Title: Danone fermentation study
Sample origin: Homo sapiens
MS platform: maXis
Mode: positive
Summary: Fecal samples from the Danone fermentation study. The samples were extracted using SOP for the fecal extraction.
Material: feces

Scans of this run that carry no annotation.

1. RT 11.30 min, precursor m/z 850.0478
{"mz": 245.9379, "i": 5},{"mz": 299.9246, "i": 4},{"mz": 451.9540, "i": 5},{"mz": 471.9653, "i": 4},{"mz": 543.9618, "i": 6},{"mz": 655.9845, "i": 4},{"mz": 675.9733, "i": 8},{"mz": 807.9987, "i": 100},{"mz": 808.9987, "i": 20},{"mz": 850.0504, "i": 21}

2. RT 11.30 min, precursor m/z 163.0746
{"mz": 83.0870, "i": 8},{"mz": 84.9602, "i": 7},{"mz": 95.0479, "i": 11},{"mz": 105.0334, "i": 52},{"mz": 106.0361, "i": 12},{"mz": 117.9777, "i": 11},{"mz": 125.9765, "i": 7},{"mz": 131.9727, "i": 13},{"mz": 160.0809, "i": 9},{"mz": 163.0746, "i": 100}

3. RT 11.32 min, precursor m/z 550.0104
{"mz": 115.9593, "i": 20},{"mz": 133.9693, "i": 23},{"mz": 151.9836, "i": 9},{"mz": 247.9334, "i": 8},{"mz": 404.8110, "i": 7},{"mz": 470.9922, "i": 8},{"mz": 525.9953, "i": 6},{"mz": 526.9969, "i": 100},{"mz": 527.4968, "i": 34},{"mz": 527.9894, "i": 18}

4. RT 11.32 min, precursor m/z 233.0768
{"mz": 177.9690, "i": 11},{"mz": 188.9223, "i": 54},{"mz": 193.9311, "i": 32},{"mz": 200.9240, "i": 12},{"mz": 202.9423, "i": 18},{"mz": 206.9339, "i": 13},{"mz": 210.9386, "i": 24},{"mz": 211.9404, "i": 100},{"mz": 215.0177, "i": 12},{"mz": 233.0756, "i": 75}

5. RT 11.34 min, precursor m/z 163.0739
{"mz": 105.0340, "i": 53},{"mz": 106.0263, "i": 6},{"mz": 113.9664, "i": 9},{"mz": 127.9727, "i": 5},{"mz": 134.9451, "i": 5},{"mz": 135.0390, "i": 8},{"mz": 138.9837, "i": 8},{"mz": 139.9815, "i": 10},{"mz": 143.9512, "i": 7},{"mz": 163.0746, "i": 100}

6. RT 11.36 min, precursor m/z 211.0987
{"mz": 105.0329, "i": 51},{"mz": 149.0597, "i": 100},{"mz": 150.0620, "i": 29},{"mz": 170.9127, "i": 13},{"mz": 186.9768, "i": 6},{"mz": 186.9947, "i": 7},{"mz": 188.9262, "i": 28},{"mz": 189.8391, "i": 6},{"mz": 193.9291, "i": 10},{"mz": 206.9394, "i": 8}

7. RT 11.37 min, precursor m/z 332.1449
{"mz": 149.0594, "i": 100},{"mz": 150.0616, "i": 11},{"mz": 188.9270, "i": 2},{"mz": 268.8888, "i": 11},{"mz": 286.8983, "i": 2}

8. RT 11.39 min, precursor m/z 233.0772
{"mz": 105.0334, "i": 12},{"mz": 161.1024, "i": 4},{"mz": 164.9523, "i": 5},{"mz": 170.9157, "i": 8},{"mz": 188.9225, "i": 15},{"mz": 210.9352, "i": 7},{"mz": 211.9404, "i": 22},{"mz": 225.9905, "i": 4},{"mz": 226.9133, "i": 5},{"mz": 233.0777, "i": 100}

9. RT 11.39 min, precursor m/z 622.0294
{"mz": 98.9835, "i": 8},{"mz": 245.9374, "i": 9},{"mz": 267.9383, "i": 18},{"mz": 301.0610, "i": 8},{"mz": 491.7260, "i": 11},{"mz": 519.3495, "i": 10},{"mz": 539.9964, "i": 13},{"mz": 542.7223, "i": 8},{"mz": 547.7081, "i": 10},{"mz": 622.0280, "i": 100}

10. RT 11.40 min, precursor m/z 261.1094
{"mz": 125.0879, "i": 7},{"mz": 192.0554, "i": 7},{"mz": 218.0828, "i": 6},{"mz": 226.9493, "i": 10},{"mz": 238.8421, "i": 6},{"mz": 238.8997, "i": 8},{"mz": 239.8813, "i": 7},{"mz": 248.8969, "i": 7},{"mz": 258.9173, "i": 7},{"mz": 261.1114, "i": 100}

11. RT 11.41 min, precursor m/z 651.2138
{"mz": 105.0344, "i": 14},{"mz": 143.1071, "i": 7},{"mz": 149.0662, "i": 6},{"mz": 284.8760, "i": 6},{"mz": 305.8377, "i": 7},{"mz": 315.1310, "i": 6},{"mz": 330.8489, "i": 6},{"mz": 337.1031, "i": 100},{"mz": 338.1101, "i": 22},{"mz": 478.2756, "i": 6}

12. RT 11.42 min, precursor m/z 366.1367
{"mz": 111.1190, "i": 28},{"mz": 171.9286, "i": 31},{"mz": 266.2054, "i": 32},{"mz": 267.8815, "i": 54},{"mz": 285.9005, "i": 28},{"mz": 295.8741, "i": 30},{"mz": 302.8761, "i": 28},{"mz": 315.7847, "i": 43},{"mz": 336.9172, "i": 34},{"mz": 366.1400, "i": 100}

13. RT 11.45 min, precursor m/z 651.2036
{"mz": 149.0554, "i": 10},{"mz": 337.1029, "i": 100},{"mz": 338.1047, "i": 20},{"mz": 339.1156, "i": 10},{"mz": 340.1168, "i": 9},{"mz": 343.9509, "i": 10},{"mz": 362.0253, "i": 11},{"mz": 399.0179, "i": 10},{"mz": 584.7568, "i": 10},{"mz": 599.2958, "i": 12}

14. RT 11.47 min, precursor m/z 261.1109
{"mz": 162.9906, "i": 7},{"mz": 206.1018, "i": 7},{"mz": 207.1332, "i": 13},{"mz": 209.0648, "i": 10},{"mz": 238.9369, "i": 7},{"mz": 239.8985, "i": 7},{"mz": 243.1654, "i": 8},{"mz": 251.9016, "i": 10},{"mz": 256.9315, "i": 11},{"mz": 261.1104, "i": 100}

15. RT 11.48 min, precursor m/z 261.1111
{"mz": 97.0099, "i": 6},{"mz": 153.0878, "i": 7},{"mz": 157.0309, "i": 5},{"mz": 168.9243, "i": 12},{"mz": 182.0535, "i": 5},{"mz": 209.9458, "i": 5},{"mz": 211.0781, "i": 6},{"mz": 237.9473, "i": 5},{"mz": 249.9409, "i": 6},{"mz": 261.1098, "i": 100}

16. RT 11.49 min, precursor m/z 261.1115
{"mz": 105.0382, "i": 11},{"mz": 145.0467, "i": 7},{"mz": 145.1131, "i": 8},{"mz": 149.0991, "i": 9},{"mz": 213.0394, "i": 8},{"mz": 226.1461, "i": 10},{"mz": 238.9292, "i": 16},{"mz": 245.9606, "i": 9},{"mz": 250.9334, "i": 7},{"mz": 261.1094, "i": 100}

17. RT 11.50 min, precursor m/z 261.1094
{"mz": 158.1038, "i": 5},{"mz": 166.1512, "i": 5},{"mz": 171.9170, "i": 5},{"mz": 195.9744, "i": 5},{"mz": 237.0065, "i": 7},{"mz": 238.9270, "i": 5},{"mz": 256.9441, "i": 8},{"mz": 257.0089, "i": 7},{"mz": 258.9188, "i": 5},{"mz": 261.1079, "i": 100}

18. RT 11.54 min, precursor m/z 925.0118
{"mz": 247.9316, "i": 3},{"mz": 321.9286, "i": 3},{"mz": 453.9493, "i": 2},{"mz": 565.9619, "i": 4},{"mz": 677.9768, "i": 9},{"mz": 789.9893, "i": 11},{"mz": 922.0108, "i": 100},{"mz": 923.0147, "i": 23}

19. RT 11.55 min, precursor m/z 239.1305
{"mz": 105.0326, "i": 43},{"mz": 159.0283, "i": 9},{"mz": 160.9389, "i": 17},{"mz": 163.0757, "i": 100},{"mz": 164.0778, "i": 9},{"mz": 188.9259, "i": 15},{"mz": 196.9604, "i": 12},{"mz": 229.0596, "i": 12},{"mz": 229.9493, "i": 9},{"mz": 233.9138, "i": 11}

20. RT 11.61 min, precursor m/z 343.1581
{"mz": 105.0329, "i": 26},{"mz": 149.0616, "i": 6},{"mz": 162.1685, "i": 4},{"mz": 163.0760, "i": 100},{"mz": 164.0758, "i": 12},{"mz": 165.0802, "i": 7},{"mz": 189.1694, "i": 4},{"mz": 238.8725, "i": 6},{"mz": 299.3667, "i": 6},{"mz": 300.8694, "i": 5}

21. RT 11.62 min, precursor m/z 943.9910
{"mz": 173.0385, "i": 6},{"mz": 352.8291, "i": 8},{"mz": 543.7032, "i": 9},{"mz": 621.7541, "i": 8},{"mz": 710.6406, "i": 6},{"mz": 738.8135, "i": 8},{"mz": 794.6442, "i": 10},{"mz": 839.5594, "i": 12},{"mz": 923.0755, "i": 11},{"mz": 943.9972, "i": 100}

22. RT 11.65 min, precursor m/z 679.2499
{"mz": 233.0775, "i": 10},{"mz": 332.8995, "i": 9},{"mz": 337.1078, "i": 68},{"mz": 338.1066, "i": 12},{"mz": 364.9178, "i": 9},{"mz": 365.1395, "i": 100},{"mz": 366.1390, "i": 26},{"mz": 386.8055, "i": 9},{"mz": 473.8396, "i": 10},{"mz": 515.2776, "i": 10}

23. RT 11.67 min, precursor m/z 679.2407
{"mz": 289.3535, "i": 9},{"mz": 293.0414, "i": 9},{"mz": 337.1086, "i": 65},{"mz": 338.1208, "i": 9},{"mz": 364.7525, "i": 11},{"mz": 365.1402, "i": 100},{"mz": 410.9611, "i": 10},{"mz": 587.1691, "i": 13},{"mz": 595.1855, "i": 13},{"mz": 625.8436, "i": 10}

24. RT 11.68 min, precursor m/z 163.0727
{"mz": 95.0483, "i": 5},{"mz": 98.9765, "i": 4},{"mz": 105.0332, "i": 59},{"mz": 106.0402, "i": 5},{"mz": 113.9606, "i": 5},{"mz": 119.0723, "i": 7},{"mz": 131.9747, "i": 4},{"mz": 139.0061, "i": 7},{"mz": 154.0211, "i": 7},{"mz": 163.0763, "i": 100}

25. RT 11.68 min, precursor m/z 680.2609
{"mz": 167.0623, "i": 11},{"mz": 194.9951, "i": 8},{"mz": 337.1026, "i": 22},{"mz": 363.8732, "i": 9},{"mz": 365.1348, "i": 100},{"mz": 366.1303, "i": 8},{"mz": 433.8599, "i": 9},{"mz": 522.3713, "i": 8},{"mz": 522.6536, "i": 8},{"mz": 598.9597, "i": 10}

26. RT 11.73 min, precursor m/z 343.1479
{"mz": 105.0334, "i": 39},{"mz": 162.8695, "i": 3},{"mz": 163.0759, "i": 100},{"mz": 164.0789, "i": 12},{"mz": 180.2023, "i": 3},{"mz": 286.8443, "i": 4},{"mz": 306.8830, "i": 4},{"mz": 313.9975, "i": 4},{"mz": 318.8949, "i": 5},{"mz": 319.9679, "i": 5}

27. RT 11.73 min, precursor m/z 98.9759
{"mz": 80.9455, "i": 26},{"mz": 80.9736, "i": 21},{"mz": 87.0034, "i": 100},{"mz": 88.0057, "i": 25},{"mz": 89.0037, "i": 26},{"mz": 90.9461, "i": 27},{"mz": 92.9452, "i": 27},{"mz": 96.0102, "i": 84},{"mz": 96.9932, "i": 31}

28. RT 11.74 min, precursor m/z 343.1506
{"mz": 105.0346, "i": 18},{"mz": 163.0430, "i": 3},{"mz": 163.0747, "i": 100},{"mz": 164.0822, "i": 12},{"mz": 238.9990, "i": 4},{"mz": 278.8764, "i": 3},{"mz": 285.0184, "i": 3},{"mz": 307.2519, "i": 3},{"mz": 308.6758, "i": 3},{"mz": 329.3627, "i": 4}

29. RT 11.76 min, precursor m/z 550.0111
{"mz": 115.9615, "i": 31},{"mz": 233.0759, "i": 14},{"mz": 245.9380, "i": 15},{"mz": 337.1056, "i": 95},{"mz": 338.1096, "i": 49},{"mz": 526.5370, "i": 13},{"mz": 526.9916, "i": 100},{"mz": 527.5029, "i": 19},{"mz": 527.9862, "i": 20},{"mz": 538.4885, "i": 19}

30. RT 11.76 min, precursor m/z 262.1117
{"mz": 149.0453, "i": 84},{"mz": 154.9461, "i": 61},{"mz": 195.0615, "i": 91},{"mz": 215.0171, "i": 57},{"mz": 223.0098, "i": 55},{"mz": 245.1964, "i": 77},{"mz": 249.0405, "i": 100},{"mz": 249.9281, "i": 84},{"mz": 252.9710, "i": 52},{"mz": 262.1109, "i": 80}

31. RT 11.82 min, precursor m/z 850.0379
{"mz": 175.9925, "i": 8},{"mz": 185.9483, "i": 4},{"mz": 233.0744, "i": 4},{"mz": 245.9353, "i": 6},{"mz": 317.9529, "i": 4},{"mz": 319.9345, "i": 4},{"mz": 523.9563, "i": 4},{"mz": 675.9797, "i": 7},{"mz": 807.9997, "i": 100},{"mz": 809.0088, "i": 17}

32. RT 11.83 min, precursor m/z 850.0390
{"mz": 236.9610, "i": 8},{"mz": 245.9385, "i": 7},{"mz": 319.9342, "i": 7},{"mz": 543.9645, "i": 6},{"mz": 563.9615, "i": 6},{"mz": 675.9798, "i": 16},{"mz": 696.0020, "i": 6},{"mz": 807.9996, "i": 100},{"mz": 809.0013, "i": 21},{"mz": 850.0490, "i": 21}

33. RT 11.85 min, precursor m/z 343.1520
{"mz": 105.0331, "i": 17},{"mz": 163.0217, "i": 6},{"mz": 163.0748, "i": 100},{"mz": 164.0585, "i": 3},{"mz": 164.0805, "i": 12},{"mz": 197.0941, "i": 3},{"mz": 255.0137, "i": 3},{"mz": 300.2560, "i": 3},{"mz": 301.9456, "i": 3},{"mz": 340.3673, "i": 4}

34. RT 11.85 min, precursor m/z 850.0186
{"mz": 245.9386, "i": 5},{"mz": 246.9198, "i": 5},{"mz": 299.9259, "i": 6},{"mz": 563.9651, "i": 8},{"mz": 583.9786, "i": 5},{"mz": 655.9746, "i": 7},{"mz": 675.9888, "i": 7},{"mz": 807.8632, "i": 5},{"mz": 808.0009, "i": 100},{"mz": 809.0021, "i": 20}

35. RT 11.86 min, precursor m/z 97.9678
{"mz": 87.0043, "i": 100},{"mz": 92.0263, "i": 8}

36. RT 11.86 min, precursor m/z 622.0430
{"mz": 149.0569, "i": 83},{"mz": 314.0494, "i": 88},{"mz": 331.9546, "i": 66},{"mz": 339.1121, "i": 100},{"mz": 425.4139, "i": 100},{"mz": 440.7003, "i": 78},{"mz": 466.0116, "i": 85},{"mz": 527.9304, "i": 80},{"mz": 547.8243, "i": 71},{"mz": 559.7059, "i": 85}

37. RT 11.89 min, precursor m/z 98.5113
{"mz": 87.0036, "i": 61},{"mz": 96.0093, "i": 100}

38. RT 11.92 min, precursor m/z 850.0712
{"mz": 167.0854, "i": 3},{"mz": 246.9271, "i": 5},{"mz": 317.9345, "i": 3},{"mz": 319.9347, "i": 5},{"mz": 471.9730, "i": 3},{"mz": 543.9554, "i": 4},{"mz": 563.9664, "i": 5},{"mz": 675.9792, "i": 13},{"mz": 808.0032, "i": 100},{"mz": 809.0014, "i": 11}

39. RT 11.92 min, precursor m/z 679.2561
{"mz": 267.0602, "i": 8},{"mz": 337.1086, "i": 40},{"mz": 339.1234, "i": 11},{"mz": 346.9478, "i": 9},{"mz": 358.9268, "i": 10},{"mz": 359.0573, "i": 11},{"mz": 365.1344, "i": 100},{"mz": 366.1439, "i": 22},{"mz": 383.1436, "i": 9},{"mz": 487.9786, "i": 8}

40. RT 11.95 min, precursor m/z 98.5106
{"mz": 77.9994, "i": 9},{"mz": 87.0054, "i": 100},{"mz": 90.9463, "i": 20},{"mz": 93.9594, "i": 21},{"mz": 96.0096, "i": 56}

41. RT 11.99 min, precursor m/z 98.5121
{"mz": 77.9972, "i": 15},{"mz": 87.0036, "i": 78},{"mz": 96.0104, "i": 100}

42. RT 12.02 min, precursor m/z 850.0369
{"mz": 212.9154, "i": 4},{"mz": 248.9180, "i": 4},{"mz": 299.9210, "i": 4},{"mz": 451.9549, "i": 4},{"mz": 543.9777, "i": 5},{"mz": 675.9821, "i": 11},{"mz": 696.8293, "i": 4},{"mz": 807.9996, "i": 100},{"mz": 808.9962, "i": 21},{"mz": 810.0080, "i": 4}

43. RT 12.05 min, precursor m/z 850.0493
{"mz": 227.9315, "i": 4},{"mz": 245.9355, "i": 6},{"mz": 299.9307, "i": 6},{"mz": 431.9429, "i": 4},{"mz": 583.9747, "i": 6},{"mz": 655.9673, "i": 4},{"mz": 675.9888, "i": 8},{"mz": 807.9998, "i": 100},{"mz": 809.0099, "i": 12},{"mz": 850.0451, "i": 25}

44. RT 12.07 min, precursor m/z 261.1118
{"mz": 85.0669, "i": 4},{"mz": 99.0442, "i": 5},{"mz": 189.0253, "i": 6},{"mz": 197.0126, "i": 5},{"mz": 209.9306, "i": 4},{"mz": 214.9425, "i": 4},{"mz": 236.0636, "i": 7},{"mz": 238.9241, "i": 5},{"mz": 258.8908, "i": 5},{"mz": 261.1089, "i": 100}

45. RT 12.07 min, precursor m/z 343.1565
{"mz": 105.0339, "i": 50},{"mz": 118.9167, "i": 5},{"mz": 149.0604, "i": 4},{"mz": 162.9159, "i": 3},{"mz": 163.0393, "i": 5},{"mz": 163.0761, "i": 100},{"mz": 164.0804, "i": 13},{"mz": 244.9538, "i": 3},{"mz": 318.9702, "i": 4},{"mz": 319.8860, "i": 4}

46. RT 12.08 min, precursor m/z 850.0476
{"mz": 175.9918, "i": 5},{"mz": 210.9216, "i": 5},{"mz": 451.9554, "i": 4},{"mz": 543.9574, "i": 9},{"mz": 675.9767, "i": 15},{"mz": 807.8147, "i": 7},{"mz": 807.9019, "i": 6},{"mz": 808.0009, "i": 100},{"mz": 808.9968, "i": 19},{"mz": 850.0477, "i": 36}

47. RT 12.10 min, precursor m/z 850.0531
{"mz": 245.9377, "i": 5},{"mz": 248.9198, "i": 6},{"mz": 359.9480, "i": 6},{"mz": 563.9600, "i": 5},{"mz": 675.9824, "i": 19},{"mz": 693.9814, "i": 5},{"mz": 807.9976, "i": 100},{"mz": 809.0007, "i": 19},{"mz": 810.0167, "i": 5},{"mz": 850.0422, "i": 40}

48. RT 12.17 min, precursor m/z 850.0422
{"mz": 319.9433, "i": 4},{"mz": 523.9495, "i": 3},{"mz": 655.9791, "i": 4},{"mz": 675.9781, "i": 4},{"mz": 693.9902, "i": 3},{"mz": 807.9137, "i": 3},{"mz": 808.0004, "i": 100},{"mz": 808.9995, "i": 23},{"mz": 810.0071, "i": 5},{"mz": 850.0488, "i": 31}

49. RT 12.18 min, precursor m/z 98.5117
{"mz": 80.9732, "i": 64},{"mz": 81.0258, "i": 29},{"mz": 86.0072, "i": 41},{"mz": 87.0058, "i": 70},{"mz": 88.9509, "i": 35},{"mz": 90.9464, "i": 27},{"mz": 96.0092, "i": 100},{"mz": 96.0246, "i": 39}

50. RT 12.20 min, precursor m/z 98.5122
{"mz": 80.9729, "i": 29},{"mz": 87.0036, "i": 100},{"mz": 90.9471, "i": 15},{"mz": 95.9905, "i": 34},{"mz": 96.0111, "i": 26}

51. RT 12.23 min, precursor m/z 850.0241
{"mz": 245.9357, "i": 5},{"mz": 359.9528, "i": 4},{"mz": 543.9608, "i": 7},{"mz": 655.9838, "i": 4},{"mz": 675.9717, "i": 7},{"mz": 693.9807, "i": 5},{"mz": 695.9684, "i": 6},{"mz": 807.9282, "i": 9},{"mz": 808.0003, "i": 100},{"mz": 809.0089, "i": 18}

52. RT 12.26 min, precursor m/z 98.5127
{"mz": 87.0049, "i": 100},{"mz": 88.9593, "i": 21},{"mz": 92.9644, "i": 8}

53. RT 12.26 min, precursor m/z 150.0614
{"mz": 96.0342, "i": 9},{"mz": 99.0028, "i": 7},{"mz": 105.0331, "i": 86},{"mz": 106.0413, "i": 19},{"mz": 140.9457, "i": 6},{"mz": 150.0631, "i": 100}

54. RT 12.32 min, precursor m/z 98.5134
{"mz": 87.0041, "i": 100},{"mz": 87.1157, "i": 24},{"mz": 95.0077, "i": 18},{"mz": 96.0090, "i": 66},{"mz": 96.1040, "i": 12}

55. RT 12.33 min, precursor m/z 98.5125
{"mz": 87.0025, "i": 44},{"mz": 96.0091, "i": 100},{"mz": 97.0083, "i": 24}

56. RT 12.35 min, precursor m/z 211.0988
{"mz": 105.0333, "i": 29},{"mz": 142.9997, "i": 4},{"mz": 143.9921, "i": 4},{"mz": 149.0599, "i": 100},{"mz": 150.0750, "i": 6},{"mz": 151.1136, "i": 4},{"mz": 162.0118, "i": 4},{"mz": 166.1238, "i": 4},{"mz": 195.1240, "i": 12},{"mz": 206.9371, "i": 5}

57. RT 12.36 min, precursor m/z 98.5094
{"mz": 78.0014, "i": 18},{"mz": 87.0023, "i": 61},{"mz": 90.9475, "i": 18},{"mz": 96.0104, "i": 100}

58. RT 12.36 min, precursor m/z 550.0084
{"mz": 115.9636, "i": 8},{"mz": 133.9672, "i": 9},{"mz": 233.0829, "i": 7},{"mz": 337.1068, "i": 100},{"mz": 338.1122, "i": 27},{"mz": 339.1192, "i": 6},{"mz": 347.0271, "i": 6},{"mz": 526.9962, "i": 55},{"mz": 527.4894, "i": 13},{"mz": 527.9972, "i": 23}

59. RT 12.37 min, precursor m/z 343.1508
{"mz": 91.0588, "i": 4},{"mz": 105.0338, "i": 60},{"mz": 154.9463, "i": 3},{"mz": 162.9508, "i": 4},{"mz": 163.0750, "i": 100},{"mz": 164.0783, "i": 13},{"mz": 169.1399, "i": 3},{"mz": 279.8952, "i": 4},{"mz": 283.0206, "i": 5},{"mz": 283.2105, "i": 4}

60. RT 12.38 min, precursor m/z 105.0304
{"mz": 77.0386, "i": 17},{"mz": 90.0204, "i": 8},{"mz": 95.0465, "i": 18},{"mz": 105.0342, "i": 100}

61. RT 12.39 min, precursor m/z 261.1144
{"mz": 83.9746, "i": 4},{"mz": 165.9848, "i": 4},{"mz": 172.9518, "i": 5},{"mz": 201.8905, "i": 4},{"mz": 207.0548, "i": 5},{"mz": 217.9194, "i": 6},{"mz": 233.0761, "i": 5},{"mz": 237.9491, "i": 6},{"mz": 242.9126, "i": 5},{"mz": 261.1134, "i": 100}

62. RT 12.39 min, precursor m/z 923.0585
{"mz": 245.9371, "i": 15},{"mz": 247.9325, "i": 22},{"mz": 321.9300, "i": 27},{"mz": 433.9436, "i": 14},{"mz": 453.9465, "i": 13},{"mz": 545.9583, "i": 13},{"mz": 565.9643, "i": 40},{"mz": 677.9762, "i": 75},{"mz": 789.9911, "i": 100},{"mz": 790.9932, "i": 17}

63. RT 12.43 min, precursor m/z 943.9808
{"mz": 233.0884, "i": 8},{"mz": 522.6906, "i": 9},{"mz": 604.2343, "i": 11},{"mz": 677.9783, "i": 9},{"mz": 716.6617, "i": 7},{"mz": 722.8041, "i": 8},{"mz": 800.0043, "i": 12},{"mz": 820.8082, "i": 8},{"mz": 940.9424, "i": 11},{"mz": 943.9864, "i": 100}

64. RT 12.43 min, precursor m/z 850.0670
{"mz": 175.9894, "i": 7},{"mz": 339.9324, "i": 5},{"mz": 431.9533, "i": 5},{"mz": 471.9438, "i": 5},{"mz": 543.9501, "i": 5},{"mz": 563.9654, "i": 5},{"mz": 655.9722, "i": 7},{"mz": 675.9747, "i": 12},{"mz": 807.9992, "i": 100},{"mz": 809.0008, "i": 28}

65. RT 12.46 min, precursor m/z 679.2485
{"mz": 149.0653, "i": 6},{"mz": 337.1095, "i": 47},{"mz": 338.1049, "i": 12},{"mz": 365.0485, "i": 6},{"mz": 365.1343, "i": 100},{"mz": 366.1401, "i": 27},{"mz": 390.8183, "i": 9},{"mz": 421.8434, "i": 6},{"mz": 455.0428, "i": 6},{"mz": 502.4974, "i": 6}

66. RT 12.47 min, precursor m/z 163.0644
{"mz": 77.0399, "i": 11},{"mz": 105.0325, "i": 100},{"mz": 106.0351, "i": 17},{"mz": 122.0185, "i": 13},{"mz": 131.0462, "i": 14},{"mz": 139.9811, "i": 17},{"mz": 143.9524, "i": 8},{"mz": 150.9748, "i": 10},{"mz": 160.0230, "i": 14}

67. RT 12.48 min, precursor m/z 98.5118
{"mz": 77.9980, "i": 9},{"mz": 87.0046, "i": 74},{"mz": 95.0115, "i": 16},{"mz": 96.0094, "i": 100}

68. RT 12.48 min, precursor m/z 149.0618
{"mz": 89.9412, "i": 1},{"mz": 93.0707, "i": 1},{"mz": 99.0002, "i": 1},{"mz": 105.0341, "i": 24},{"mz": 106.0382, "i": 1},{"mz": 106.9930, "i": 1},{"mz": 130.0886, "i": 1},{"mz": 131.0340, "i": 1},{"mz": 149.0591, "i": 100}

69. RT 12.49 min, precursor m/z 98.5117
{"mz": 87.0053, "i": 100},{"mz": 96.0095, "i": 91},{"mz": 98.5136, "i": 94}

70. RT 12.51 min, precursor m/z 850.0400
{"mz": 245.9395, "i": 4},{"mz": 543.9623, "i": 3},{"mz": 563.9661, "i": 4},{"mz": 635.9666, "i": 3},{"mz": 655.9793, "i": 4},{"mz": 675.9776, "i": 14},{"mz": 693.9925, "i": 3},{"mz": 807.9998, "i": 100},{"mz": 809.0032, "i": 19},{"mz": 850.0446, "i": 38}

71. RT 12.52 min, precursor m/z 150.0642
{"mz": 77.0420, "i": 12},{"mz": 105.0329, "i": 100},{"mz": 106.0367, "i": 17},{"mz": 107.0409, "i": 11},{"mz": 107.0847, "i": 19},{"mz": 128.0178, "i": 11},{"mz": 132.0071, "i": 9},{"mz": 140.9536, "i": 10},{"mz": 147.9971, "i": 12},{"mz": 150.0632, "i": 88}

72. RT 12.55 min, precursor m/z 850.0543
{"mz": 245.9382, "i": 8},{"mz": 337.1033, "i": 5},{"mz": 372.4377, "i": 4},{"mz": 451.9392, "i": 5},{"mz": 655.9788, "i": 6},{"mz": 675.9842, "i": 13},{"mz": 807.8837, "i": 5},{"mz": 808.0004, "i": 100},{"mz": 809.0013, "i": 33},{"mz": 850.0494, "i": 31}

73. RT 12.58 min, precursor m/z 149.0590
{"mz": 97.0308, "i": 1},{"mz": 105.0327, "i": 14},{"mz": 107.0379, "i": 1},{"mz": 107.9513, "i": 1},{"mz": 108.9570, "i": 1},{"mz": 120.0856, "i": 1},{"mz": 129.9887, "i": 1},{"mz": 140.9510, "i": 1},{"mz": 144.9828, "i": 1},{"mz": 149.0594, "i": 100}

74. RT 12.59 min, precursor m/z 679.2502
{"mz": 244.8910, "i": 6},{"mz": 261.0713, "i": 4},{"mz": 332.9939, "i": 5},{"mz": 337.1040, "i": 61},{"mz": 338.1040, "i": 7},{"mz": 365.1351, "i": 100},{"mz": 365.1982, "i": 6},{"mz": 366.1407, "i": 23},{"mz": 495.3605, "i": 5},{"mz": 641.9012, "i": 5}

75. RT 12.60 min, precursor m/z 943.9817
{"mz": 337.1013, "i": 9},{"mz": 464.0308, "i": 9},{"mz": 499.3950, "i": 9},{"mz": 606.9956, "i": 8},{"mz": 720.3879, "i": 8},{"mz": 733.2823, "i": 9},{"mz": 791.8087, "i": 9},{"mz": 833.2691, "i": 12},{"mz": 940.9723, "i": 9},{"mz": 943.9890, "i": 100}

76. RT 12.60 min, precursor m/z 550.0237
{"mz": 131.9756, "i": 13},{"mz": 133.9716, "i": 11},{"mz": 151.9814, "i": 14},{"mz": 229.9223, "i": 12},{"mz": 233.0802, "i": 12},{"mz": 337.1041, "i": 100},{"mz": 338.1025, "i": 36},{"mz": 518.0096, "i": 15},{"mz": 526.9913, "i": 62},{"mz": 527.4929, "i": 22}

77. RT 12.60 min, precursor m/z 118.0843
{"mz": 90.0552, "i": 7},{"mz": 94.9428, "i": 14},{"mz": 118.0864, "i": 100}

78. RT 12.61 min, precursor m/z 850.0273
{"mz": 175.9851, "i": 6},{"mz": 245.9342, "i": 5},{"mz": 246.9230, "i": 6},{"mz": 299.9265, "i": 7},{"mz": 319.9356, "i": 8},{"mz": 543.9658, "i": 5},{"mz": 563.9685, "i": 6},{"mz": 675.9834, "i": 17},{"mz": 808.0007, "i": 100},{"mz": 809.0033, "i": 26}

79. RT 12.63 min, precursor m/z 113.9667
{"mz": 90.9474, "i": 100},{"mz": 100.9451, "i": 16},{"mz": 108.9579, "i": 32},{"mz": 113.9641, "i": 44}

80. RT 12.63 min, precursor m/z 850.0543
{"mz": 131.8285, "i": 3},{"mz": 254.9736, "i": 4},{"mz": 563.9670, "i": 4},{"mz": 583.9802, "i": 5},{"mz": 675.9771, "i": 21},{"mz": 807.8217, "i": 4},{"mz": 807.9971, "i": 100},{"mz": 809.0070, "i": 20},{"mz": 810.0099, "i": 6},{"mz": 850.0472, "i": 30}

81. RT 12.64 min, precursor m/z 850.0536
{"mz": 236.9607, "i": 4},{"mz": 319.9322, "i": 4},{"mz": 431.9526, "i": 4},{"mz": 523.9630, "i": 5},{"mz": 563.9692, "i": 4},{"mz": 655.9745, "i": 4},{"mz": 675.9818, "i": 13},{"mz": 807.9996, "i": 100},{"mz": 809.0057, "i": 24},{"mz": 850.0481, "i": 34}

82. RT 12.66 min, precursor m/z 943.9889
{"mz": 149.0560, "i": 15},{"mz": 261.1081, "i": 12},{"mz": 462.8272, "i": 10},{"mz": 493.8501, "i": 10},{"mz": 497.9640, "i": 10},{"mz": 820.1713, "i": 11},{"mz": 835.6881, "i": 10},{"mz": 855.8767, "i": 13},{"mz": 940.9777, "i": 13},{"mz": 943.9918, "i": 100}

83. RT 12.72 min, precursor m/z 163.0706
{"mz": 95.0495, "i": 35},{"mz": 104.9914, "i": 18},{"mz": 105.0328, "i": 100},{"mz": 116.9702, "i": 12},{"mz": 118.9403, "i": 15},{"mz": 131.0483, "i": 16},{"mz": 134.9743, "i": 15},{"mz": 136.9539, "i": 26},{"mz": 152.0771, "i": 19},{"mz": 154.9916, "i": 19}

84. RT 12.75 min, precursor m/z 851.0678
{"mz": 175.9940, "i": 4},{"mz": 390.9848, "i": 2},{"mz": 523.9531, "i": 4},{"mz": 543.9575, "i": 5},{"mz": 563.9606, "i": 3},{"mz": 635.9726, "i": 3},{"mz": 675.9799, "i": 11},{"mz": 807.9230, "i": 6},{"mz": 808.0031, "i": 100},{"mz": 809.0016, "i": 8}

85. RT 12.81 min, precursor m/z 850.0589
{"mz": 245.9408, "i": 6},{"mz": 339.9410, "i": 4},{"mz": 431.9491, "i": 5},{"mz": 543.9677, "i": 3},{"mz": 563.9619, "i": 5},{"mz": 583.9722, "i": 4},{"mz": 675.9767, "i": 12},{"mz": 808.0009, "i": 100},{"mz": 809.0057, "i": 11},{"mz": 810.0031, "i": 4}

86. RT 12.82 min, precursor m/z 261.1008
{"mz": 85.1020, "i": 50},{"mz": 138.9787, "i": 45},{"mz": 144.9829, "i": 64},{"mz": 197.9869, "i": 43},{"mz": 208.0258, "i": 48},{"mz": 239.0751, "i": 50},{"mz": 239.9992, "i": 48},{"mz": 250.0933, "i": 64},{"mz": 250.8755, "i": 43},{"mz": 256.0161, "i": 100}

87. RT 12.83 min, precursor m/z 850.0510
{"mz": 164.9621, "i": 4},{"mz": 246.9246, "i": 4},{"mz": 299.9297, "i": 5},{"mz": 469.8897, "i": 4},{"mz": 563.9712, "i": 4},{"mz": 675.9780, "i": 4},{"mz": 676.9849, "i": 5},{"mz": 808.0024, "i": 100},{"mz": 809.0059, "i": 21},{"mz": 850.0496, "i": 26}

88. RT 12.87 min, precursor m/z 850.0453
{"mz": 243.9424, "i": 5},{"mz": 245.9341, "i": 5},{"mz": 291.9929, "i": 4},{"mz": 449.9600, "i": 6},{"mz": 655.9751, "i": 6},{"mz": 675.9766, "i": 12},{"mz": 808.0018, "i": 100},{"mz": 808.9984, "i": 21},{"mz": 810.0103, "i": 7},{"mz": 850.0543, "i": 19}

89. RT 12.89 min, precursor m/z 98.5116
{"mz": 77.9935, "i": 17},{"mz": 87.0035, "i": 68},{"mz": 88.0058, "i": 15},{"mz": 90.9479, "i": 15},{"mz": 96.0104, "i": 100},{"mz": 97.0075, "i": 15}

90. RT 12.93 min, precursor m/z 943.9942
{"mz": 105.0360, "i": 8},{"mz": 337.0939, "i": 6},{"mz": 357.8922, "i": 14},{"mz": 442.8474, "i": 7},{"mz": 453.4640, "i": 8},{"mz": 597.8821, "i": 6},{"mz": 645.7772, "i": 7},{"mz": 769.1143, "i": 12},{"mz": 903.9044, "i": 8},{"mz": 943.9943, "i": 100}

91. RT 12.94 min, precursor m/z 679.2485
{"mz": 280.8540, "i": 9},{"mz": 337.1050, "i": 65},{"mz": 338.1070, "i": 26},{"mz": 365.0969, "i": 13},{"mz": 365.1345, "i": 100},{"mz": 366.1375, "i": 38},{"mz": 367.1363, "i": 17},{"mz": 492.7299, "i": 8},{"mz": 547.7545, "i": 12},{"mz": 597.9412, "i": 12}

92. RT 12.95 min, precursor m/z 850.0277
{"mz": 245.9331, "i": 7},{"mz": 246.9261, "i": 5},{"mz": 299.9292, "i": 5},{"mz": 411.9372, "i": 5},{"mz": 431.9476, "i": 8},{"mz": 471.9604, "i": 6},{"mz": 563.9661, "i": 7},{"mz": 675.9775, "i": 11},{"mz": 807.9949, "i": 100},{"mz": 809.0034, "i": 17}

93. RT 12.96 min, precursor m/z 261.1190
{"mz": 81.0326, "i": 66},{"mz": 105.0334, "i": 91},{"mz": 105.0724, "i": 89},{"mz": 113.0578, "i": 74},{"mz": 140.9881, "i": 77},{"mz": 143.1108, "i": 74},{"mz": 202.9793, "i": 83},{"mz": 208.9772, "i": 63},{"mz": 216.8733, "i": 71},{"mz": 244.8873, "i": 100}

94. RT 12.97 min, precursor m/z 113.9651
{"mz": 90.9485, "i": 67},{"mz": 91.9450, "i": 5},{"mz": 100.9431, "i": 7},{"mz": 108.9583, "i": 25},{"mz": 113.9633, "i": 100}

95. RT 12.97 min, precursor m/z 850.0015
{"mz": 245.9329, "i": 6},{"mz": 359.9506, "i": 7},{"mz": 431.9399, "i": 4},{"mz": 675.9869, "i": 8},{"mz": 696.0043, "i": 5},{"mz": 743.1986, "i": 4},{"mz": 807.9232, "i": 7},{"mz": 808.0012, "i": 100},{"mz": 809.0018, "i": 17},{"mz": 810.0101, "i": 4}

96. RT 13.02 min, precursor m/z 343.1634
{"mz": 105.0316, "i": 24},{"mz": 106.0392, "i": 6},{"mz": 149.0649, "i": 6},{"mz": 159.1871, "i": 6},{"mz": 163.0739, "i": 100},{"mz": 164.0785, "i": 19},{"mz": 239.0066, "i": 7},{"mz": 250.9057, "i": 6},{"mz": 264.0256, "i": 5},{"mz": 308.8592, "i": 5}
